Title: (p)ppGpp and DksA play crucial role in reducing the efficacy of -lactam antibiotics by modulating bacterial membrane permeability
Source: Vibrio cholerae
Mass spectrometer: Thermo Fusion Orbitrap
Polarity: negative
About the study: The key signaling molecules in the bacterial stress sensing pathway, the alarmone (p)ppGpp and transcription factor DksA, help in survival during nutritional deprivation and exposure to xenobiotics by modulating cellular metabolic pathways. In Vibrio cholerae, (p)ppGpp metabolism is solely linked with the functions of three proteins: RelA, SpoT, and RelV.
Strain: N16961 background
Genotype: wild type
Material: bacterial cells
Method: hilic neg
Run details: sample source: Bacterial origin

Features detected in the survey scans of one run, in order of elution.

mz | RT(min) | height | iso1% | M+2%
420.251 | 2.24 | 2.8e4 | - | -
374.019 | 2.24 | 2.7e4 | - | -
337.089 | 2.24 | 2.7e4 | - | -
71.014 | 2.24 | 2.7e4 | - | -
435.270 | 2.24 | 2.4e4 | - | -
80.965 | 2.24 | 2.4e4 | - | -
135.921 | 2.24 | 2.4e4 | - | -
119.947 | 2.24 | 2.4e4 | - | -
436.001 | 2.24 | 2.4e4 | - | -
540.518 | 2.24 | 2.3e4 | - | -
404.632 | 2.24 | 2.2e4 | - | -
464.588 | 2.24 | 2.2e4 | - | -
507.937 | 2.24 | 2.2e4 | - | -
630.425 | 2.24 | 2.1e4 | - | -
542.515 | 2.24 | 1.9e4 | - | -
389.291 | 2.24 | 1.8e4 | - | -
690.381 | 2.24 | 1.7e4 | - | -
478.565 | 2.24 | 1.7e4 | - | -
221.950 | 2.24 | 1.6e4 | - | -
454.102 | 2.24 | 1.6e4 | - | -
616.448 | 2.24 | 1.5e4 | - | -
468.583 | 2.24 | 1.5e4 | - | -
232.976 | 2.24 | 1.5e4 | - | -
320.718 | 2.24 | 1.5e4 | - | -
538.521 | 2.24 | 1.4e4 | - | -
114.934 | 2.24 | 1.3e4 | - | -
614.451 | 2.24 | 1.3e4 | - | -
628.427 | 2.24 | 1.3e4 | - | -
688.383 | 2.24 | 1.3e4 | - | -
201.113 | 2.24 | 1.2e4 | - | -
412.622 | 2.24 | 1.2e4 | - | -
692.378 | 2.24 | 1.2e4 | - | -
417.322 | 2.24 | 1.1e4 | - | -
702.361 | 2.24 | 9.6e3 | - | -
98.967 | 2.24 | 9.4e3 | - | -
150.980 | 2.24 | 8.8e3 | - | -
552.498 | 2.24 | 8.2e3 | - | -
83.014 | 2.24 | 7.8e3 | - | -
511.932 | 2.24 | 7.5e3 | - | -
257.078 | 2.24 | 7.3e3 | - | -
710.349 | 2.24 | 7.0e3 | - | -
462.591 | 2.24 | 7.0e3 | - | -
169.087 | 2.24 | 6.1e3 | - | -
673.464 | 2.24 | 5.8e3 | - | -
141.056 | 2.24 | 4.9e3 | - | -
284.863 | 2.27 | 4.3e4 | - | -
220.002 | 2.27 | 4.3e4 | - | -
282.866 | 2.27 | 3.9e4 | - | -
155.865 | 2.27 | 3.7e4 | 19 | -
205.986 | 2.27 | 3.1e4 | - | -
197.954 | 2.27 | 3.1e4 | - | -
179.983 | 2.27 | 2.8e4 | - | -
509.934 | 2.27 | 2.1e4 | - | -
186.077 | 2.27 | 2.1e4 | - | -
134.943 | 2.27 | 1.7e4 | - | -
170.024 | 2.27 | 1.2e4 | - | -
583.867 | 2.27 | 1.2e4 | - | -
146.024 | 2.27 | 1.2e4 | - | -
116.972 | 2.27 | 1.1e4 | - | -
171.043 | 2.27 | 9.9e3 | - | -
184.062 | 2.27 | 8.8e3 | - | -
206.983 | 2.27 | 8.6e3 | - | -
257.916 | 2.27 | 7.4e3 | - | -
380.889 | 2.27 | 7.0e3 | - | -
148.061 | 2.27 | 6.8e3 | - | -
111.008 | 2.27 | 6.3e3 | - | -
169.834 | 2.27 | 5.1e3 | - | -
153.869 | 2.30 | 5.2e4 | - | -
480.112 | 2.30 | 4.3e4 | 17 | -
418.111 | 2.30 | 4.0e4 | - | -
239.988 | 2.30 | 3.0e4 | - | -
377.084 | 2.30 | 2.0e4 | - | -
255.935 | 2.30 | 1.5e4 | - | -
181.027 | 2.30 | 1.5e4 | - | -
99.045 | 2.30 | 1.4e4 | - | -
220.980 | 2.30 | 1.2e4 | - | -
315.998 | 2.30 | 1.1e4 | - | -
210.945 | 2.30 | 9.7e3 | - | -
252.941 | 2.30 | 9.1e3 | - | -
181.072 | 2.30 | 5.3e3 | - | -
217.003 | 2.33 | 4.5e4 | - | -
290.065 | 2.33 | 3.9e4 | - | -
218.983 | 2.33 | 3.3e4 | - | -
213.125 | 2.33 | 3.2e4 | - | -
214.966 | 2.33 | 2.7e4 | - | -
87.045 | 2.33 | 2.2e4 | - | -
243.028 | 2.33 | 2.1e4 | - | -
229.012 | 2.33 | 1.3e4 | - | -
154.985 | 2.33 | 1.1e4 | - | -
307.889 | 2.33 | 1.0e4 | - | -
111.033 | 2.33 | 9.2e3 | - | -
193.816 | 2.33 | 6.4e3 | - | -
139.975 | 2.33 | 5.5e3 | - | -
151.061 | 2.36 | 5.1e4 | - | -
112.017 | 2.36 | 3.5e4 | - | -
127.015 | 2.36 | 2.6e4 | - | -
252.987 | 2.36 | 2.3e4 | - | -
238.971 | 2.36 | 2.2e4 | - | -
349.980 | 2.36 | 2.0e4 | - | -
496.848 | 2.36 | 1.9e4 | - | -
339.024 | 2.36 | 1.4e4 | - | -
380.802 | 2.36 | 1.4e4 | - | -
312.024 | 2.36 | 1.1e4 | - | -
454.735 | 2.36 | 1.0e4 | - | -
175.097 | 2.36 | 9.5e3 | - | -
436.764 | 2.36 | 9.4e3 | - | -
362.831 | 2.36 | 9.3e3 | - | -
317.848 | 2.36 | 8.4e3 | - | -
83.050 | 2.36 | 7.6e3 | - | -
334.006 | 2.36 | 6.1e3 | - | -
422.916 | 2.39 | 4.5e4 | - | -
255.962 | 2.39 | 3.5e4 | - | -
132.868 | 2.39 | 3.3e4 | - | -
378.805 | 2.39 | 3.0e4 | - | -
302.875 | 2.39 | 2.7e4 | - | -
376.808 | 2.39 | 2.6e4 | - | -
304.872 | 2.39 | 2.2e4 | - | -
329.004 | 2.39 | 2.1e4 | - | -
424.913 | 2.39 | 2.0e4 | - | -
271.021 | 2.39 | 1.8e4 | - | -
572.778 | 2.39 | 1.7e4 | - | -
155.034 | 2.39 | 1.6e4 | - | -
310.902 | 2.39 | 1.5e4 | - | -
570.781 | 2.39 | 1.5e4 | - | -
452.737 | 2.39 | 1.4e4 | - | -
450.740 | 2.39 | 1.3e4 | - | -
237.013 | 2.39 | 1.2e4 | - | -
270.951 | 2.39 | 1.1e4 | - | -
154.987 | 2.39 | 1.1e4 | - | -
438.914 | 2.39 | 1.1e4 | - | -
574.775 | 2.39 | 1.0e4 | - | -
360.834 | 2.39 | 1.0e4 | - | -
440.911 | 2.39 | 1.0e4 | - | -
286.901 | 2.39 | 1.0e4 | - | -
402.937 | 2.39 | 9.6e3 | - | -
518.068 | 2.39 | 9.0e3 | - | -
111.005 | 2.39 | 7.5e3 | - | -
152.047 | 2.39 | 6.5e3 | - | -
434.766 | 2.39 | 6.2e3 | - | -
341.012 | 2.39 | 5.0e3 | - | -
213.889 | 2.41 | 3.8e4 | - | -
134.865 | 2.41 | 1.8e4 | - | -
526.670 | 2.41 | 1.3e4 | - | -
134.866 | 2.41 | 1.2e4 | - | -
201.026 | 2.41 | 1.1e4 | - | -
528.667 | 2.41 | 1.0e4 | - | -
602.600 | 2.41 | 9.9e3 | - | -
136.863 | 2.41 | 9.2e3 | - | -
510.696 | 2.41 | 7.2e3 | - | -
422.107 | 2.44 | 5.0e4 | 22 | -
215.886 | 2.44 | 2.4e4 | - | -
267.024 | 2.44 | 2.3e4 | - | -
125.001 | 2.44 | 2.0e4 | - | -
201.802 | 2.44 | 1.2e4 | - | -
414.127 | 2.44 | 1.2e4 | - | -
116.080 | 2.44 | 5.6e3 | - | -
227.104 | 2.44 | 5.5e3 | - | -
172.986 | 2.47 | 4.0e4 | - | -
164.954 | 2.47 | 3.6e4 | - | -
146.983 | 2.47 | 3.5e4 | - | -
201.038 | 2.47 | 3.1e4 | - | -
263.019 | 2.47 | 2.7e4 | - | -
314.726 | 2.47 | 1.6e4 | - | -
312.820 | 2.47 | 1.2e4 | - | -
336.952 | 2.47 | 1.1e4 | - | -
310.822 | 2.47 | 1.1e4 | - | -
386.752 | 2.47 | 1.0e4 | - | -
486.554 | 2.47 | 9.4e3 | - | -
148.980 | 2.47 | 8.8e3 | - | -
189.976 | 2.47 | 7.5e3 | - | -
452.083 | 2.47 | 7.5e3 | - | -
359.716 | 2.47 | 7.4e3 | - | -
538.521 | 2.47 | 7.3e3 | - | -
585.864 | 2.47 | 6.6e3 | - | -
356.121 | 2.50 | 4.0e4 | 25 | -
162.042 | 2.50 | 2.9e4 | - | -
482.559 | 2.50 | 2.3e4 | - | -
230.103 | 2.50 | 1.9e4 | - | -
311.099 | 2.50 | 1.9e4 | - | -
195.087 | 2.50 | 1.7e4 | - | -
484.557 | 2.50 | 1.5e4 | - | -
225.063 | 2.50 | 1.2e4 | - | -
554.495 | 2.50 | 1.1e4 | - | -
261.893 | 2.50 | 1.1e4 | - | -
110.025 | 2.50 | 8.8e3 | - | -
581.870 | 2.50 | 8.0e3 | - | -
236.971 | 2.50 | 7.1e3 | - | -
190.861 | 2.50 | 6.8e3 | - | -
560.487 | 2.50 | 6.5e3 | - | -
244.968 | 2.50 | 6.4e3 | - | -
263.890 | 2.50 | 5.8e3 | - | -
213.150 | 2.50 | 5.3e3 | - | -
167.837 | 2.50 | 5.3e3 | - | -
382.886 | 2.50 | 5.2e3 | - | -
259.816 | 2.53 | 2.7e4 | - | -
231.045 | 2.53 | 2.3e4 | - | -
281.088 | 2.53 | 2.2e4 | - | -
234.976 | 2.53 | 1.4e4 | - | -
176.002 | 2.53 | 1.1e4 | - | -
185.057 | 2.53 | 1.1e4 | - | -
219.846 | 2.53 | 8.0e3 | - | -
616.448 | 2.53 | 7.8e3 | - | -
614.451 | 2.53 | 7.2e3 | - | -
634.419 | 2.53 | 7.1e3 | - | -
690.381 | 2.53 | 7.1e3 | - | -
685.174 | 2.53 | 6.6e3 | - | -
704.357 | 2.53 | 6.3e3 | - | -
392.925 | 2.53 | 6.1e3 | - | -
348.276 | 2.53 | 6.0e3 | - | -
628.427 | 2.53 | 5.9e3 | - | -
346.928 | 2.53 | 5.7e3 | - | -
118.918 | 2.56 | 4.2e4 | - | -
171.947 | 2.56 | 4.0e4 | - | -
161.045 | 2.56 | 3.9e4 | - | -
221.067 | 2.56 | 3.8e4 | - | -
318.873 | 2.56 | 3.6e4 | - | -
215.140 | 2.56 | 2.6e4 | - | -
240.065 | 2.56 | 2.4e4 | - | -
329.085 | 2.56 | 2.1e4 | - | -
360.998 | 2.56 | 1.5e4 | - | -
268.920 | 2.56 | 1.4e4 | - | -
400.025 | 2.56 | 1.3e4 | - | -
132.012 | 2.56 | 1.2e4 | - | -
706.355 | 2.56 | 8.8e3 | - | -
137.918 | 2.56 | 8.5e3 | - | -
162.842 | 2.56 | 8.5e3 | - | -
306.893 | 2.56 | 7.3e3 | - | -
164.839 | 2.56 | 7.2e3 | - | -
122.033 | 2.56 | 6.9e3 | - | -
324.986 | 2.56 | 6.1e3 | - | -
399.031 | 2.56 | 5.4e3 | - | -
361.713 | 2.56 | 5.4e3 | - | -
612.453 | 2.56 | 5.0e3 | - | -
118.931 | 2.59 | 5.3e4 | - | -
284.894 | 2.59 | 4.7e4 | - | -
320.870 | 2.59 | 3.6e4 | - | -
266.923 | 2.59 | 2.5e4 | - | -
286.177 | 2.59 | 2.4e4 | - | -
304.896 | 2.59 | 2.3e4 | - | -
302.899 | 2.59 | 2.2e4 | - | -
210.961 | 2.59 | 2.0e4 | - | -
267.072 | 2.59 | 1.7e4 | - | -
144.973 | 2.59 | 1.5e4 | - | -
227.033 | 2.59 | 1.4e4 | - | -
325.092 | 2.59 | 1.4e4 | - | -
238.018 | 2.59 | 1.3e4 | - | -
135.971 | 2.59 | 1.2e4 | - | -
327.024 | 2.59 | 1.2e4 | - | -
316.995 | 2.59 | 1.2e4 | - | -
630.425 | 2.59 | 9.7e3 | - | -
292.925 | 2.59 | 9.2e3 | - | -
300.869 | 2.59 | 8.4e3 | - | -
220.971 | 2.59 | 8.4e3 | - | -
286.925 | 2.59 | 7.6e3 | - | -
390.928 | 2.59 | 7.6e3 | - | -
358.827 | 2.59 | 7.4e3 | - | -
248.174 | 2.59 | 7.0e3 | - | -
203.019 | 2.59 | 6.2e3 | - | -
304.087 | 2.59 | 5.6e3 | - | -
283.786 | 2.59 | 5.2e3 | - | -
127.001 | 2.62 | 4.7e4 | - | -
408.057 | 2.62 | 2.4e4 | - | -
115.921 | 2.62 | 2.2e4 | - | -
91.003 | 2.62 | 2.1e4 | - | -
120.928 | 2.62 | 1.8e4 | - | -
222.023 | 2.62 | 1.7e4 | - | -
322.868 | 2.62 | 1.5e4 | - | -
326.209 | 2.62 | 1.4e4 | - | -
202.987 | 2.62 | 1.3e4 | - | -
286.891 | 2.62 | 1.2e4 | - | -
309.026 | 2.62 | 1.1e4 | - | -
303.064 | 2.62 | 1.0e4 | - | -
607.999 | 2.62 | 9.2e3 | - | -
326.100 | 2.62 | 8.9e3 | - | -
130.957 | 2.62 | 8.9e3 | - | -
280.036 | 2.62 | 7.5e3 | - | -
112.051 | 2.62 | 7.1e3 | - | -
322.989 | 2.62 | 7.1e3 | - | -
363.072 | 2.62 | 7.1e3 | - | -
290.841 | 2.62 | 6.9e3 | - | -
432.759 | 2.62 | 6.2e3 | - | -
300.749 | 2.62 | 4.9e3 | - | -
289.068 | 2.65 | 4.8e4 | 13 | -
518.163 | 2.65 | 4.4e4 | 18 | -
421.959 | 2.65 | 3.0e4 | - | -
173.005 | 2.65 | 2.9e4 | - | -
78.986 | 2.65 | 2.7e4 | - | -
218.993 | 2.65 | 2.6e4 | - | -
92.025 | 2.65 | 2.6e4 | - | -
423.956 | 2.65 | 2.1e4 | - | -
358.055 | 2.65 | 2.0e4 | - | -
497.888 | 2.65 | 1.9e4 | - | -
151.026 | 2.65 | 1.6e4 | - | -
332.052 | 2.65 | 1.6e4 | - | -
495.891 | 2.65 | 1.4e4 | - | -
155.035 | 2.65 | 1.4e4 | - | -
434.935 | 2.65 | 1.3e4 | - | -
102.957 | 2.65 | 1.3e4 | - | -
571.821 | 2.65 | 1.1e4 | - | -
599.196 | 2.65 | 1.0e4 | - | -
499.886 | 2.65 | 8.3e3 | - | -
242.062 | 2.65 | 8.3e3 | - | -
645.754 | 2.65 | 7.7e3 | - | -
248.973 | 2.65 | 7.6e3 | - | -
168.858 | 2.65 | 7.5e3 | - | -
573.818 | 2.65 | 7.4e3 | - | -
384.003 | 2.65 | 7.4e3 | - | -
140.986 | 2.65 | 7.0e3 | - | -
356.829 | 2.65 | 6.1e3 | - | -
294.923 | 2.65 | 5.8e3 | - | -
460.134 | 2.65 | 5.1e3 | - | -
124.040 | 2.65 | 5.1e3 | - | -
244.066 | 2.68 | 4.6e4 | 14 | -
282.039 | 2.68 | 3.3e4 | - | -
136.028 | 2.68 | 2.4e4 | - | -
202.072 | 2.68 | 2.2e4 | - | -
372.070 | 2.68 | 2.2e4 | - | -
130.051 | 2.68 | 1.9e4 | - | -
192.990 | 2.68 | 1.5e4 | - | -
233.008 | 2.68 | 1.4e4 | - | -
133.014 | 2.68 | 1.2e4 | - | -
436.932 | 2.68 | 1.1e4 | - | -
387.091 | 2.68 | 1.1e4 | - | -
379.101 | 2.68 | 1.0e4 | - | -
238.076 | 2.68 | 8.9e3 | - | -
569.824 | 2.68 | 8.4e3 | - | -
341.039 | 2.68 | 7.3e3 | - | -
471.960 | 2.68 | 6.7e3 | - | -
382.054 | 2.68 | 6.5e3 | - | -
111.045 | 2.68 | 5.6e3 | - | -
303.084 | 2.71 | 4.4e4 | - | -
398.028 | 2.71 | 3.0e4 | - | -
493.204 | 2.71 | 2.8e4 | - | -
161.009 | 2.71 | 1.4e4 | - | -
235.983 | 2.71 | 8.9e3 | - | -
268.793 | 2.71 | 6.7e3 | - | -
372.988 | 2.71 | 5.5e3 | - | -
357.214 | 2.74 | 3.9e4 | - | -
294.033 | 2.74 | 3.1e4 | - | -
462.173 | 2.74 | 2.3e4 | - | -
336.158 | 2.74 | 2.0e4 | - | -
422.072 | 2.74 | 1.9e4 | - | -
316.188 | 2.74 | 1.4e4 | - | -
374.121 | 2.74 | 1.4e4 | - | -
229.156 | 2.77 | 5.2e4 | - | -
146.082 | 2.77 | 4.8e4 | - | -
99.009 | 2.77 | 4.4e4 | - | -
302.172 | 2.77 | 4.0e4 | - | -
197.009 | 2.77 | 3.2e4 | - | -
421.110 | 2.77 | 2.0e4 | - | -
175.061 | 2.77 | 1.9e4 | - | -
193.035 | 2.77 | 1.1e4 | - | -
199.098 | 2.77 | 8.4e3 | - | -
187.109 | 2.80 | 5.3e4 | - | -
444.247 | 2.80 | 5.0e4 | - | -
201.124 | 2.80 | 5.0e4 | - | -
362.050 | 2.80 | 4.8e4 | - | -
199.038 | 2.80 | 4.1e4 | - | -
211.001 | 2.80 | 3.9e4 | - | -
244.023 | 2.80 | 3.7e4 | - | -
113.035 | 2.80 | 3.6e4 | - | -
343.199 | 2.80 | 3.6e4 | - | -
313.079 | 2.80 | 3.4e4 | - | -
185.022 | 2.80 | 3.3e4 | - | -
221.976 | 2.80 | 3.3e4 | - | -
298.177 | 2.80 | 3.1e4 | - | -
142.051 | 2.80 | 2.8e4 | - | -
292.131 | 2.80 | 2.7e4 | - | -
102.020 | 2.80 | 2.7e4 | - | -
272.162 | 2.80 | 2.6e4 | - | -
88.004 | 2.80 | 2.4e4 | - | -
144.030 | 2.80 | 2.4e4 | - | -
203.056 | 2.80 | 2.4e4 | - | -
359.194 | 2.80 | 2.4e4 | - | -
144.066 | 2.80 | 2.3e4 | - | -
163.061 | 2.80 | 2.3e4 | - | -
143.035 | 2.80 | 2.0e4 | - | -
261.125 | 2.80 | 1.7e4 | - | -
266.013 | 2.80 | 1.6e4 | - | -
126.020 | 2.80 | 1.3e4 | - | -
156.067 | 2.80 | 1.3e4 | - | -
173.045 | 2.80 | 1.1e4 | - | -
147.030 | 2.80 | 8.6e3 | - | -
244.130 | 2.83 | 5.5e4 | - | -
185.057 | 2.83 | 4.3e4 | - | -
157.014 | 2.83 | 4.2e4 | - | -
200.056 | 2.83 | 4.0e4 | - | -
392.183 | 2.83 | 3.7e4 | - | -
413.143 | 2.83 | 3.6e4 | - | -
235.076 | 2.83 | 3.5e4 | - | -
207.051 | 2.83 | 3.3e4 | - | -
213.985 | 2.83 | 3.1e4 | - | -
329.183 | 2.83 | 3.0e4 | - | -
245.971 | 2.83 | 2.9e4 | - | -
332.162 | 2.83 | 2.6e4 | - | -
304.152 | 2.83 | 2.6e4 | - | -
315.168 | 2.83 | 2.5e4 | - | -
175.072 | 2.83 | 2.3e4 | - | -
97.066 | 2.83 | 2.3e4 | - | -
345.178 | 2.83 | 2.2e4 | - | -
